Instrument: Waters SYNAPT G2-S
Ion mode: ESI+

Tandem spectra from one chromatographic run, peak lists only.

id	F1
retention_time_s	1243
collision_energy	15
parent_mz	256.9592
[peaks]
251.0731(0.062)
247.8169(0.069)
242.1468(0.044)
209.8039(0.083)
201.9265(0.053)
158.0078(0.067)
151.9968(0.039)
113.0218(0.046)
98.9741(1.000)
70.8801(0.040)

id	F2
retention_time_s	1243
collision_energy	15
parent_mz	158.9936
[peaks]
110.8659(0.341)
104.1617(1.000)
103.4888(0.432)
90.7515(0.591)
90.3696(0.386)
74.5523(0.364)
58.7467(0.591)
58.5382(0.401)

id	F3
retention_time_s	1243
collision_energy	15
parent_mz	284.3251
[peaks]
284.3246(1.000)
269.6623(0.028)
267.0786(0.019)
242.6996(0.016)
178.0810(0.022)
160.7441(0.016)
139.5968(0.017)
56.6386(0.018)

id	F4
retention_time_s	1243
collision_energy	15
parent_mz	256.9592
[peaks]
159.0028(0.106)
158.0121(0.037)
125.1018(0.066)
98.9744(1.000)
66.0319(0.037)

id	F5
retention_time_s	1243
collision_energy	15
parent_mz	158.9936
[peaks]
69.6663(1.000)
61.8750(0.682)

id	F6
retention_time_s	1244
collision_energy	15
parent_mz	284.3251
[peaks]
284.3283(1.000)
192.9780(0.041)
154.1959(0.080)
149.1831(0.032)
59.0503(0.020)

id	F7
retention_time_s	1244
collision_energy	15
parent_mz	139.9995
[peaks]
128.8465(0.627)
122.9203(0.412)
121.1032(0.882)
114.8695(0.471)
105.9449(0.448)
85.0446(0.314)
71.9438(0.373)
66.0210(0.294)
63.8891(0.294)
59.0049(1.000)

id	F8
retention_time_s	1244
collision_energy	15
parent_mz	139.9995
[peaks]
137.4243(0.679)
127.5222(0.643)
96.9952(1.000)
74.3123(0.714)
57.7764(0.744)
57.1329(0.500)

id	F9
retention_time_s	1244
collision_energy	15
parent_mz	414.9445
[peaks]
412.2918(0.075)
339.7745(0.104)
326.9302(0.101)
317.7116(0.075)
256.9588(1.000)
236.8402(0.083)
134.0407(0.085)
116.9832(0.083)
98.9745(0.104)
98.9708(0.073)

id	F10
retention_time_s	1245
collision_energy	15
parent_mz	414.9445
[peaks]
319.9883(0.102)
311.9648(0.080)
275.7843(0.055)
265.3073(0.070)
256.9587(1.000)
255.9712(0.070)
234.8872(0.053)
233.0891(0.053)
213.7633(0.053)
98.9731(0.147)

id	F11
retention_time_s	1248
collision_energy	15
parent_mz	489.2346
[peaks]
481.2816(0.800)
433.1976(1.000)
432.1967(0.961)
417.7264(0.785)
350.7185(0.800)
305.3420(0.815)
256.9653(1.000)
247.7946(0.938)
202.1721(0.892)
191.9229(0.738)

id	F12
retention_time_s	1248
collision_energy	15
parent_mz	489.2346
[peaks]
433.1990(1.000)
432.1971(0.699)
342.2535(0.675)
312.1704(0.337)
308.2210(0.904)
294.1643(0.377)
294.1577(0.310)
217.1188(0.614)
101.0395(0.374)
81.0313(0.289)

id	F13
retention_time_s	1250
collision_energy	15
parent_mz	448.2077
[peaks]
389.1793(0.554)
388.1704(0.511)
350.1949(0.532)
331.1640(0.489)
312.1522(0.766)
222.1435(0.915)
155.0740(0.447)
135.9921(0.830)
112.0758(0.638)
69.0321(1.000)

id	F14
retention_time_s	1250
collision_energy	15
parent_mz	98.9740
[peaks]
94.9858(0.640)
92.1272(1.000)
75.0012(0.626)
68.0784(0.640)
64.9211(0.680)
63.0063(0.920)
55.9368(0.600)
53.9340(0.760)

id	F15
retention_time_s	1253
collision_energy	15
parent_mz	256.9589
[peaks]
249.8535(0.146)
217.1255(0.184)
211.8313(0.203)
196.8810(0.184)
190.7888(0.151)
186.8306(0.151)
158.9949(0.260)
158.0102(0.160)
98.9741(1.000)
80.9442(0.198)

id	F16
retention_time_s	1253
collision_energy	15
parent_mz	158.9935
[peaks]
153.4749(0.688)
103.0515(0.357)
102.7635(0.394)
98.6143(0.737)
70.9538(0.500)
65.4993(0.381)
62.7457(1.000)
57.1040(0.333)
52.5906(0.333)

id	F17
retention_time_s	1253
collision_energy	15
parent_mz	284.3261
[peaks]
284.3256(1.000)
271.9375(0.032)
268.2920(0.014)
219.8714(0.021)
201.0190(0.011)
161.0940(0.013)
159.0510(0.011)
118.0798(0.013)
101.9299(0.013)
100.1002(0.021)

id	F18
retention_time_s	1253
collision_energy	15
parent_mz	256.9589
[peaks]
241.2346(0.038)
189.0541(0.068)
158.0098(0.053)
98.9743(1.000)
97.9912(0.058)

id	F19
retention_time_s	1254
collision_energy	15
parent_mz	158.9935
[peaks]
119.7466(1.000)

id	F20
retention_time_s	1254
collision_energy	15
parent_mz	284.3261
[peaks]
284.3258(1.000)
241.1425(0.018)
229.1848(0.018)
226.1411(0.014)
213.0140(0.020)
208.9382(0.013)
199.1219(0.017)
146.9196(0.013)
71.0837(0.039)

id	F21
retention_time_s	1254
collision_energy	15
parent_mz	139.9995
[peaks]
129.0105(0.483)
120.8711(0.379)
119.1613(0.310)
97.9245(0.379)
97.0127(0.466)
85.9347(1.000)
79.9339(0.293)
72.0756(0.259)
72.0296(0.689)
61.9049(0.379)

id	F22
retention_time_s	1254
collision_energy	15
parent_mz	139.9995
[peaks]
132.0201(0.744)
128.6964(0.703)
104.2867(0.679)
77.9451(1.000)

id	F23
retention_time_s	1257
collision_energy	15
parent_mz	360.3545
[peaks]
360.3526(1.000)
341.3435(0.275)
327.0445(0.275)
311.9016(0.426)
269.2987(0.302)
268.2981(0.564)
268.2882(0.461)
207.0250(0.289)
193.8912(0.399)
107.9065(0.454)

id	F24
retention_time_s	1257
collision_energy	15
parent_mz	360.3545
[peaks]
360.3556(1.000)
329.2462(0.152)
268.2945(0.129)
260.9541(0.225)
240.2600(0.146)
200.9712(0.113)
170.1854(0.085)
163.1370(0.101)
163.0727(0.085)
158.9222(0.110)

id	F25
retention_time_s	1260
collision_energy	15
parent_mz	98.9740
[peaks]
95.9899(0.442)
93.8663(0.327)
89.8901(1.000)
71.9960(0.400)
71.8975(0.635)
67.0241(0.365)
66.0987(0.365)
57.9610(0.731)
56.8914(0.365)
52.9510(0.942)

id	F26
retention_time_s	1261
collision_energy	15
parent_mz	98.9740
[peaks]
97.2955(0.375)
89.5624(0.572)
88.8804(0.575)
70.3109(1.000)
65.3376(0.350)
53.3753(0.475)

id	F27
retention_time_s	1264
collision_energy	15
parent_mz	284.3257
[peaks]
284.3252(1.000)
235.2647(0.015)
209.9950(0.020)
186.8830(0.015)
184.0212(0.028)
164.0685(0.018)
155.0858(0.037)
144.9197(0.014)

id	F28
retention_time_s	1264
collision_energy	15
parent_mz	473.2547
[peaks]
443.5182(0.667)
359.1222(0.500)
333.0679(0.667)
312.9122(0.604)
268.1557(0.667)
256.9595(0.771)
234.8864(1.000)
214.0856(0.896)
189.9324(0.542)
114.9141(0.539)

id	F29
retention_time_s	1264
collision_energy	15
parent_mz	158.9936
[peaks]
146.0797(0.424)
86.2864(1.000)

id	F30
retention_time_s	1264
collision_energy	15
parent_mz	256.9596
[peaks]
158.0080(0.141)
139.9979(0.094)
139.8265(0.089)
98.9730(1.000)

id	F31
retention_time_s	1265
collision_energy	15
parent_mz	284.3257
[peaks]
284.3266(1.000)
196.0840(0.022)
151.1189(0.015)
145.0624(0.018)
142.9223(0.029)
101.9011(0.038)
71.0836(0.013)

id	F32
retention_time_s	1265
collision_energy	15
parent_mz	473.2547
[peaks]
458.0847(0.625)
443.6824(0.688)
417.2470(1.000)
353.1263(0.500)
335.7778(0.750)
281.1588(0.594)
265.1506(0.625)
258.9556(0.625)
123.1151(0.781)
116.0114(0.500)

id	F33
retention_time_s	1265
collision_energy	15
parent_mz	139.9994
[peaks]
125.1451(0.811)
122.9153(0.459)
89.8667(0.595)
88.9842(0.481)
76.0824(1.000)
63.0899(0.514)
61.0580(0.676)
56.9819(0.838)
56.0865(0.869)
55.9210(0.611)

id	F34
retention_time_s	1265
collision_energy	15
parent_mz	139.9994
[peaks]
130.5450(1.000)
114.8180(0.965)
78.9899(0.721)
59.7651(0.542)
59.1195(0.862)

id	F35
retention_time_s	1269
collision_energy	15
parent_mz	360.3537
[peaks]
360.3554(1.000)
348.6914(0.204)
287.7900(0.212)
276.1467(0.270)
269.2986(0.240)
268.2996(0.273)
268.2917(0.391)
153.0882(0.199)
91.0522(0.332)
67.0866(0.239)

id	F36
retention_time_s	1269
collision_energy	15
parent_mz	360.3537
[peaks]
360.3581(1.000)
329.2359(0.280)
269.2956(0.244)
268.2931(0.812)
254.9844(0.172)
196.2364(0.172)
141.1089(0.266)
123.8739(0.187)
91.0534(0.237)
78.9839(0.208)

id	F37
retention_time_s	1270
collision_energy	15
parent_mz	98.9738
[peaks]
97.0322(0.886)
92.9159(0.500)
86.0584(0.539)
85.8652(0.477)
84.9542(0.341)
72.9725(0.568)
68.9965(0.750)
65.9423(1.000)
64.9598(0.341)
57.0138(0.386)

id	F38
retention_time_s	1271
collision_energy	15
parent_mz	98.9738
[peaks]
94.2623(0.571)
71.3584(0.286)
67.7758(0.565)
62.3938(0.485)
62.0098(0.571)
61.1800(1.000)
61.1476(0.653)

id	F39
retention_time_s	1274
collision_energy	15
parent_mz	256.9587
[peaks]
240.2349(0.158)
230.7953(0.137)
158.0133(0.103)
155.0771(0.090)
154.0946(0.188)
154.0874(0.150)
119.0937(0.102)
117.1083(0.081)
114.9867(0.180)
98.9733(1.000)

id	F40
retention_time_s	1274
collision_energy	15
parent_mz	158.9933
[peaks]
150.7077(0.247)
148.9422(0.644)
114.1445(0.302)
112.3189(0.356)
97.7113(1.000)
68.5611(0.274)

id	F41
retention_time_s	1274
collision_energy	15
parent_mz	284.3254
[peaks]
284.3260(1.000)
273.8741(0.022)
259.1251(0.023)
234.1828(0.014)
229.2280(0.018)
226.1396(0.036)
211.1956(0.020)
144.9209(0.031)
128.9122(0.040)
118.0624(0.019)

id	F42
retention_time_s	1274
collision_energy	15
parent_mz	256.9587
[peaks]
182.9113(0.110)
158.0094(0.220)
153.0880(0.139)
141.9800(0.197)
134.0915(0.157)
116.9181(0.122)
115.9633(0.139)
99.9776(0.133)
98.9728(1.000)
59.0591(0.110)

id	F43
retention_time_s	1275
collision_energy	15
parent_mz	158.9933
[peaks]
155.0820(1.000)
142.0438(0.667)
120.2413(0.667)
110.7639(0.875)
103.9134(0.708)

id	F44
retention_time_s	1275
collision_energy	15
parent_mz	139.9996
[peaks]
114.9000(0.447)
106.9890(0.447)
106.9843(0.411)
98.0032(0.447)
87.9563(0.536)
87.8786(0.375)
85.9781(1.000)
79.8949(0.518)
78.8823(0.482)
56.0207(0.464)

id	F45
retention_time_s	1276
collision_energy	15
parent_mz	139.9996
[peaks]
126.3480(0.333)
120.5944(0.952)
91.6557(0.381)
90.5267(0.333)
77.5875(0.643)
68.0333(1.000)
61.9217(0.476)
61.4102(0.495)
60.8607(0.452)

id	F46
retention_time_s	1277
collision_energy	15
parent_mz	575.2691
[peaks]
534.2048(0.635)
518.2809(1.000)
468.5685(0.356)
423.1635(0.826)
365.7420(0.406)
302.6783(0.508)
256.9581(0.521)
230.0227(0.724)
207.1527(0.610)
175.9319(0.508)

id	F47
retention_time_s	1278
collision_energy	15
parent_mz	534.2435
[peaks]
534.2466(0.101)
485.3003(0.111)
473.1877(0.093)
374.9298(0.140)
290.8991(0.083)
173.0799(0.109)
155.0694(0.309)
87.0418(0.098)
70.0362(0.098)
69.0326(1.000)

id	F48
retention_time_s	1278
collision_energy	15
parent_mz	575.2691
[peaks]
575.2698(0.402)
518.3588(0.385)
518.2855(0.554)
442.7956(0.380)
414.9428(0.370)
365.2448(1.000)
257.9648(0.430)
256.9563(0.397)
256.9403(0.337)
246.0734(0.337)

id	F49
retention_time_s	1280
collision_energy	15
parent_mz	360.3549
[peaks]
360.3538(1.000)
268.2950(0.694)
261.2044(0.468)
256.9600(0.249)
188.8376(0.289)
167.0940(0.458)
127.0699(0.154)
121.9829(0.154)
100.0847(0.214)
92.9024(0.179)

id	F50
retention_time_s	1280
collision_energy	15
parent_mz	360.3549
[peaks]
360.3515(1.000)
311.2328(0.262)
305.6803(0.234)
289.9644(0.305)
285.1892(0.177)
272.8647(0.277)
268.2968(0.333)
232.1255(0.241)
193.1296(0.206)
119.0825(0.319)

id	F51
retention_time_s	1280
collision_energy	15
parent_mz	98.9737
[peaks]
97.1309(0.421)
96.9007(0.343)
83.9286(1.000)
81.8839(0.246)
80.9845(0.421)
73.9578(0.262)
69.9319(0.368)
50.0188(0.361)

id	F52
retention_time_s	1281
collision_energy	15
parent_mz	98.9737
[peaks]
70.0471(0.565)
59.6565(1.000)

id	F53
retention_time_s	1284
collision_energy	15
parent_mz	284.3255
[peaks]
284.3254(1.000)
233.9007(0.029)
231.7432(0.059)
222.0286(0.053)
213.9008(0.038)
203.1622(0.040)
181.0541(0.041)
114.9750(0.030)
108.0949(0.035)
106.0867(0.042)

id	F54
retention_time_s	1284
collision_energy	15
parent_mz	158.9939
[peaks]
149.6462(1.000)
117.6234(0.838)
100.3254(0.935)
98.9732(0.935)
69.8480(0.677)
67.7686(0.832)
59.3124(0.451)
51.7013(0.451)

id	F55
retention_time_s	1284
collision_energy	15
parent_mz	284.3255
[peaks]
284.3243(1.000)
268.2995(0.017)
239.1431(0.030)
234.1648(0.020)
227.1944(0.030)
197.1305(0.016)
190.8553(0.036)
130.0967(0.014)
106.0849(0.030)

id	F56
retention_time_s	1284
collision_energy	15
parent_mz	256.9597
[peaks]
240.1186(0.075)
238.1226(0.080)
158.0105(0.146)
156.9264(0.141)
142.0844(0.136)
118.0367(0.070)
117.0655(0.130)
98.9774(0.300)
98.9732(1.000)
54.9852(0.103)

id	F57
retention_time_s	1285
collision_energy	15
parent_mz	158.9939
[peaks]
154.3762(0.349)
129.0669(1.000)
112.7827(0.419)
58.9393(0.326)
58.4936(0.349)

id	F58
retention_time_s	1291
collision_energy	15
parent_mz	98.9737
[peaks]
89.9247(0.539)
87.1184(0.317)
86.0970(1.000)
84.8783(0.490)
83.0638(0.302)
79.9298(0.286)
76.0920(0.317)
74.0985(0.333)
68.9213(0.341)
64.9997(0.428)

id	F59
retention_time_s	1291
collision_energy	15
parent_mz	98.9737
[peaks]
83.9980(0.750)
71.1291(1.000)
55.0906(0.589)

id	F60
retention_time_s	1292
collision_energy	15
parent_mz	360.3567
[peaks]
360.3523(0.840)
333.6531(0.361)
313.0321(0.277)
289.2455(0.368)
275.1807(0.381)
273.2443(0.426)
269.2986(0.290)
268.2927(1.000)
125.0247(0.284)
91.0532(0.521)

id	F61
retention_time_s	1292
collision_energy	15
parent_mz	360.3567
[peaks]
360.3549(1.000)
330.9215(0.088)
311.2329(0.097)
270.3018(0.097)
269.2950(0.106)
268.2939(0.268)
254.2460(0.130)
247.0973(0.086)
199.0693(0.097)
172.9430(0.112)

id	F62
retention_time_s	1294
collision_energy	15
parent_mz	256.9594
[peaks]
252.0795(0.154)
236.7673(0.130)
221.1501(0.148)
200.8172(0.185)
148.9046(0.247)
129.0690(0.130)
98.9739(1.000)
69.9846(0.204)
63.9940(0.284)
52.9355(0.117)

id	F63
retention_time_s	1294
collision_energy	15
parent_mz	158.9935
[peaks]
147.3145(0.467)
144.8947(0.533)
131.1452(1.000)
126.7228(0.600)
110.3448(0.467)
67.1295(0.516)

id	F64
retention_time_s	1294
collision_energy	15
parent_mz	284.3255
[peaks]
284.3257(1.000)
247.1906(0.026)
186.1517(0.018)
181.2048(0.017)
153.0878(0.046)
93.0900(0.027)

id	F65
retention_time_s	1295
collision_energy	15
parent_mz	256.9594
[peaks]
229.1383(0.102)
158.1180(0.242)
155.0857(0.178)
98.9738(1.000)
79.8702(0.102)
75.9677(0.112)
52.0402(0.127)

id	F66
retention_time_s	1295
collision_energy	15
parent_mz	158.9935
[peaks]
153.0877(1.000)
132.0570(0.512)
110.2898(0.426)
66.8389(0.390)
51.4274(0.432)

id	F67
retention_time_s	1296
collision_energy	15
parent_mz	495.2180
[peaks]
473.0346(1.000)
350.2289(0.568)
341.0894(0.436)
264.0630(0.547)
248.0796(0.441)
238.8669(0.407)
230.9916(0.568)
193.0149(0.365)
135.8589(0.458)
79.0181(0.517)

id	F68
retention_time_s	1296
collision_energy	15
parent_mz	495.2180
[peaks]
443.1219(0.270)
341.0846(1.000)
341.0781(0.895)
326.9260(0.262)
323.0726(0.307)
316.1684(0.292)
264.0547(0.285)
192.0414(0.857)
192.0353(0.242)
112.0773(0.260)

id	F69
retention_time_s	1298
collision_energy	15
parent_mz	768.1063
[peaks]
768.1125(0.178)
462.3152(0.095)
428.0320(0.071)
276.1828(0.073)
263.1133(0.084)
262.1226(0.161)
261.1227(1.000)
243.1165(0.119)
227.2596(0.069)
136.0603(0.096)

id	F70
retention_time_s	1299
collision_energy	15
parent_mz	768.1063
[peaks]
768.1060(0.168)
428.0275(0.063)
341.0827(0.044)
263.1186(0.096)
261.1225(1.000)
243.1093(0.105)
184.0924(0.055)
149.0758(0.044)
142.0842(0.065)
136.0592(0.134)

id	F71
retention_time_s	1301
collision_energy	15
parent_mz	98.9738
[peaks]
96.8953(0.364)
94.8900(0.364)
84.8793(0.318)
80.9412(0.455)
74.9653(1.000)
63.9393(0.432)
56.0740(0.682)
54.0501(0.318)
52.0028(0.545)
51.0785(0.727)

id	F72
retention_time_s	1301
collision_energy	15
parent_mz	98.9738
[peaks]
88.2928(1.000)
78.1004(0.294)
74.6731(0.314)
56.4412(0.274)
55.8837(0.294)
54.7536(0.451)
52.1036(0.294)
50.6436(0.643)

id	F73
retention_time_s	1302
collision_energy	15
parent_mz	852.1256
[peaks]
852.1305(0.158)
852.1176(0.255)
428.0283(0.325)
347.1349(0.126)
346.1523(0.084)
346.1417(0.083)
345.1401(1.000)
261.1199(0.169)
243.0741(0.138)
159.0540(0.099)

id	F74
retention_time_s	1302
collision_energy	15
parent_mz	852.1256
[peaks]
852.1263(0.362)
711.9034(0.082)
428.0264(0.200)
348.7356(0.089)
347.1346(0.101)
346.1442(0.259)
345.1424(1.000)
261.1227(0.288)
243.0738(0.178)
99.0533(0.120)

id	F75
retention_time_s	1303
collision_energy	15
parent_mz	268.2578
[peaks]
268.2570(0.734)
247.9682(0.415)
243.2706(1.000)
188.1212(0.372)
181.0510(0.489)
153.1488(0.458)
147.0728(0.394)
143.8730(0.521)
126.8999(0.394)
72.9805(0.468)

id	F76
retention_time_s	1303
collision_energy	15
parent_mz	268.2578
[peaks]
268.2555(0.939)
242.1409(0.469)
226.1840(0.449)
223.1339(1.000)
218.2087(0.469)
209.0999(0.796)
196.1268(0.571)
160.1071(0.612)
158.1718(0.388)
118.0276(0.586)

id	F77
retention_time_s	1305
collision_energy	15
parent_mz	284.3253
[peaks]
284.3274(1.000)
235.7919(0.048)
201.8179(0.094)
186.8726(0.070)
185.1359(0.055)
182.9998(0.041)
155.0276(0.054)
124.1088(0.046)
120.8370(0.048)
113.8682(0.039)

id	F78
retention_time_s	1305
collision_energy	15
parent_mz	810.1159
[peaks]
810.1124(0.213)
428.0322(0.115)
305.1306(0.083)
304.1436(0.057)
304.1337(0.093)
303.1303(1.000)
201.0640(0.054)
159.0556(0.097)
136.0594(0.114)
132.0452(0.065)

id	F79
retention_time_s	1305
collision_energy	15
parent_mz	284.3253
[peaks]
284.3245(1.000)
277.8569(0.016)
274.9953(0.017)
270.9480(0.017)
244.8560(0.017)
231.0901(0.024)
225.0647(0.022)
150.0877(0.018)

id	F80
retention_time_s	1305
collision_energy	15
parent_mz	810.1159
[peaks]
810.1153(0.160)
429.0246(0.067)
428.0335(0.063)
428.0225(0.101)
410.0182(0.080)
304.1354(0.258)
303.1306(1.000)
201.0656(0.065)
159.0565(0.050)
136.0603(0.038)

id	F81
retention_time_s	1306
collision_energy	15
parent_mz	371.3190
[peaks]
350.3192(0.050)
301.2170(0.057)
288.2183(0.071)
269.2632(0.296)
268.2588(1.000)
218.9138(0.049)
166.0820(0.046)
162.9612(0.085)
156.8343(0.048)
125.9535(0.077)

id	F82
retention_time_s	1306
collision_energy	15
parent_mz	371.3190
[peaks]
305.9690(0.025)
288.0559(0.025)
277.1851(0.026)
270.2318(0.031)
269.2668(0.099)
269.2550(0.114)
268.2581(1.000)
236.9197(0.081)
223.0393(0.023)
222.1465(0.050)

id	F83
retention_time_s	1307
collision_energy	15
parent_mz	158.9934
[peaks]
156.1672(0.456)
131.0956(0.338)
125.0920(0.412)
121.0832(1.000)
116.9144(0.353)
110.0030(0.309)
78.9803(0.456)
65.9813(0.427)
61.0571(0.941)
59.0223(0.456)

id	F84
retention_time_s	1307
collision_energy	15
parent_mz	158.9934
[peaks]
132.0766(0.741)
120.0784(0.327)
84.6680(0.333)
77.1207(0.445)
63.6354(1.000)
59.5364(0.407)
55.4161(0.278)
55.0641(0.278)

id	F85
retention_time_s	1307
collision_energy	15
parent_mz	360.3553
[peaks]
360.3558(1.000)
347.1544(0.164)
302.1047(0.176)
284.1087(0.172)
272.1560(0.298)
268.2971(0.331)
166.9442(0.180)
122.1402(0.168)
93.8932(0.164)
91.0533(0.222)

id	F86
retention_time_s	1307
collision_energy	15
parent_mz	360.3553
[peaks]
360.3568(1.000)
329.2459(0.168)
309.8386(0.163)
291.1288(0.139)
269.2951(0.139)
268.2991(0.597)
268.2923(0.460)
256.9583(0.129)
147.0059(0.158)
83.0827(0.163)

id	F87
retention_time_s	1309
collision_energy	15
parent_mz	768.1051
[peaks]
768.1058(0.248)
428.0288(0.265)
410.0157(0.043)
263.1203(0.087)
262.1236(0.135)
261.1223(1.000)
243.1102(0.044)
136.0595(0.132)
132.0453(0.053)
99.0541(0.033)

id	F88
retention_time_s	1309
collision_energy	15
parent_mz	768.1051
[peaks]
768.1044(0.240)
428.0279(0.160)
330.0531(0.037)
263.1187(0.037)
262.1262(0.080)
261.1208(1.000)
243.1107(0.042)
136.0588(0.149)
132.0444(0.034)
88.0203(0.037)

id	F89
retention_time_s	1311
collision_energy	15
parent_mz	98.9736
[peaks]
93.9891(0.600)
92.9621(0.720)
89.8958(0.880)
89.1054(1.000)
79.1015(0.720)
71.9921(0.639)
70.8839(0.880)
62.0088(0.600)
52.9542(0.914)
51.9042(0.800)

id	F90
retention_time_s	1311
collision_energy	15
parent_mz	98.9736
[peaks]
89.8304(1.000)

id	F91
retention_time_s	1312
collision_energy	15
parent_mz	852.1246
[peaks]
852.1259(0.485)
803.0336(0.073)
428.0219(0.098)
346.1451(0.242)
345.1395(1.000)
261.1213(0.129)
243.0744(0.143)
160.0592(0.065)
159.0567(0.084)
136.0582(0.182)

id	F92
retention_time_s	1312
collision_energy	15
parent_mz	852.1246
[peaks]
852.1325(0.077)
852.1176(0.147)
768.1083(0.043)
428.0292(0.115)
346.1436(0.190)
345.1416(1.000)
261.1205(0.132)
243.0747(0.107)
159.0583(0.071)
136.0596(0.169)

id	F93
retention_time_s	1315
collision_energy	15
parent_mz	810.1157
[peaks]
810.1141(0.321)
564.8271(0.031)
428.0304(0.177)
305.1424(0.036)
304.1344(0.166)
303.1310(1.000)
201.0654(0.035)
159.0554(0.073)
136.0592(0.150)
99.0539(0.044)

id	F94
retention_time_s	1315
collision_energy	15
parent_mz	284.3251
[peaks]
284.3261(1.000)
277.9995(0.059)
268.2578(0.062)
238.8198(0.074)
224.1633(0.050)
181.0477(0.038)
170.0664(0.044)
108.9169(0.048)
99.1077(0.066)
80.8975(0.030)

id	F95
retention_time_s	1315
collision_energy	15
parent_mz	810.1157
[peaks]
810.1143(0.323)
782.2343(0.055)
428.0275(0.146)
305.1383(0.043)
304.1346(0.215)
303.1308(1.000)
201.0638(0.068)
159.0549(0.090)
136.0585(0.063)
132.0440(0.046)

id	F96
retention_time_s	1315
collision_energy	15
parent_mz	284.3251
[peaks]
284.3244(1.000)
250.9607(0.024)
239.0647(0.015)
213.0960(0.026)
201.1741(0.013)
194.1127(0.033)
184.2011(0.014)
172.8942(0.016)
172.0216(0.013)
67.9255(0.014)

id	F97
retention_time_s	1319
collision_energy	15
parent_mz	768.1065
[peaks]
768.1012(0.145)
749.4973(0.041)
429.0244(0.056)
428.0306(0.122)
386.3302(0.044)
263.1178(0.040)
262.1242(0.122)
261.1212(1.000)
159.0548(0.043)
136.0590(0.202)

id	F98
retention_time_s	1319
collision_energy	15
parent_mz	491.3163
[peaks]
464.0704(0.368)
432.2015(0.626)
432.1931(1.000)
414.1811(0.462)
413.8485(0.462)
363.2439(0.445)
280.1477(0.394)
272.0621(0.359)
270.0782(0.325)
226.1744(0.856)

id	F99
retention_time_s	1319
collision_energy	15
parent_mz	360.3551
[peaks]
360.3563(1.000)
346.2673(0.091)
341.7835(0.083)
269.3022(0.083)
268.2953(0.561)
240.2615(0.117)
163.0044(0.108)
107.0823(0.085)
91.0515(0.188)
54.0549(0.068)

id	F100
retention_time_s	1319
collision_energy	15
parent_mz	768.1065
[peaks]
768.1096(0.161)
708.3230(0.042)
429.0321(0.070)
428.0292(0.240)
262.1231(0.091)
261.1207(1.000)
184.0941(0.059)
159.0546(0.136)
136.0600(0.229)
132.0462(0.052)

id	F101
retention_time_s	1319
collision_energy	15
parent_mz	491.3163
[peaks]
462.7296(1.000)
434.8941(0.624)
433.2062(0.436)
432.1909(0.475)
413.9250(0.485)
372.9131(0.406)
352.1280(0.327)
303.2072(0.506)
303.2004(0.791)
149.0746(0.366)

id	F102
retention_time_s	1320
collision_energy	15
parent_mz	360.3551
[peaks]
360.3528(1.000)
329.2460(0.096)
280.8952(0.100)
268.2949(0.730)
256.9574(0.126)
238.1406(0.193)
139.9455(0.078)
119.0819(0.137)
95.0840(0.126)
91.0534(0.397)

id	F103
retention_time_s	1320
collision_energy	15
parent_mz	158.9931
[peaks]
157.0443(0.600)
141.0680(0.259)
139.1659(0.231)
114.0527(0.318)
109.0150(0.303)
95.0192(1.000)
87.8876(0.271)
85.8922(0.247)
77.1014(0.518)
74.0671(0.423)

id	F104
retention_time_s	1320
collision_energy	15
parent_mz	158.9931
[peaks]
154.5703(0.231)
134.3243(1.000)
83.8866(0.411)
73.7112(0.216)
71.7556(0.400)
63.6674(0.303)
62.3358(0.277)
55.1429(0.692)
54.4014(0.739)
51.4685(0.227)

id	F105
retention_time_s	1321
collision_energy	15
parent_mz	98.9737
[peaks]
90.9514(0.554)
90.9474(0.664)
89.9637(0.469)
78.0920(0.750)
75.0132(0.875)
66.0941(0.500)
64.0326(1.000)
61.0869(0.594)
58.8932(0.894)
55.9570(0.615)

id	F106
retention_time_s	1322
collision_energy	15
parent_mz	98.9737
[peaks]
83.4732(1.000)
80.3083(0.539)
62.6321(0.590)

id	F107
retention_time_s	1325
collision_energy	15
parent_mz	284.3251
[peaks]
284.3259(1.000)
268.2966(0.018)
247.7496(0.020)
240.1451(0.025)
223.0736(0.017)
175.9904(0.054)
174.0875(0.067)
165.0851(0.024)
145.9212(0.036)
141.9958(0.042)

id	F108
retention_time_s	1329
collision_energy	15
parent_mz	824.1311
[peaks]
824.1277(0.293)
429.0343(0.077)
428.0270(0.221)
318.1471(0.076)
317.1475(1.000)
272.9615(0.076)
261.1198(0.158)
243.1097(0.078)
162.8006(0.068)
136.0606(0.122)

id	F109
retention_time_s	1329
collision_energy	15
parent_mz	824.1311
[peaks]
824.1320(0.398)
428.0231(0.218)
318.1527(0.092)
318.1452(0.072)
317.1472(1.000)
299.1370(0.050)
261.1207(0.053)
215.0808(0.118)
159.0569(0.096)
136.0587(0.187)

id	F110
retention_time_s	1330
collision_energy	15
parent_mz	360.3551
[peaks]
360.3562(1.000)
323.8842(0.209)
268.2917(0.251)
242.1708(0.163)
222.0198(0.184)
187.1458(0.181)
178.8448(0.159)
137.1048(0.163)
91.0522(0.272)
53.9208(0.152)

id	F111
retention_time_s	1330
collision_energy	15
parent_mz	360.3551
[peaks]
360.3506(1.000)
348.7535(0.142)
268.2964(0.198)
225.1462(0.093)
210.1772(0.224)
205.0348(0.100)
190.8436(0.153)
157.0670(0.114)
139.0556(0.107)
88.9224(0.096)

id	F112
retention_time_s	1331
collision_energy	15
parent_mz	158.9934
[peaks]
154.0594(0.773)
150.0422(0.750)
121.9417(0.659)
108.0274(0.636)
106.9160(0.477)
105.9665(1.000)
100.0878(0.591)
96.0125(0.455)
62.9337(0.773)
50.0404(0.545)

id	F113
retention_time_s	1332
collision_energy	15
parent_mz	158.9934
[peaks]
73.3766(1.000)

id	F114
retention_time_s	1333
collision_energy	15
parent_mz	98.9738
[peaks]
93.0038(0.333)
90.9118(0.526)
90.8697(1.000)
89.8836(0.263)
83.8921(0.421)
72.0042(0.281)
56.0541(0.333)

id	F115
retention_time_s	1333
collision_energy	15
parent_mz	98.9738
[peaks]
86.4949(0.714)
77.8460(0.905)
67.2593(0.809)
59.0820(0.667)
58.2425(1.000)

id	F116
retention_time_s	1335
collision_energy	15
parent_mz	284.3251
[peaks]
284.3252(1.000)
275.2788(0.068)
237.0999(0.062)
236.2127(0.056)
178.1247(0.052)
142.9497(0.069)
79.9953(0.094)
75.9772(0.053)
74.9346(0.091)
70.8844(0.067)

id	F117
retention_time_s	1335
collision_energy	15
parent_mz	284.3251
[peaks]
284.3268(1.000)
278.6900(0.024)
253.8468(0.036)
247.2698(0.039)
224.1501(0.024)
199.7850(0.024)
142.9827(0.037)
95.9100(0.052)
69.9031(0.026)
60.0810(0.029)

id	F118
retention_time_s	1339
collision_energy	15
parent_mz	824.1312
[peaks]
824.1291(0.276)
428.0285(0.165)
318.1500(0.167)
317.1459(1.000)
261.1236(0.025)
215.0811(0.023)
159.0559(0.077)
142.0834(0.026)
136.0596(0.102)
99.0535(0.030)
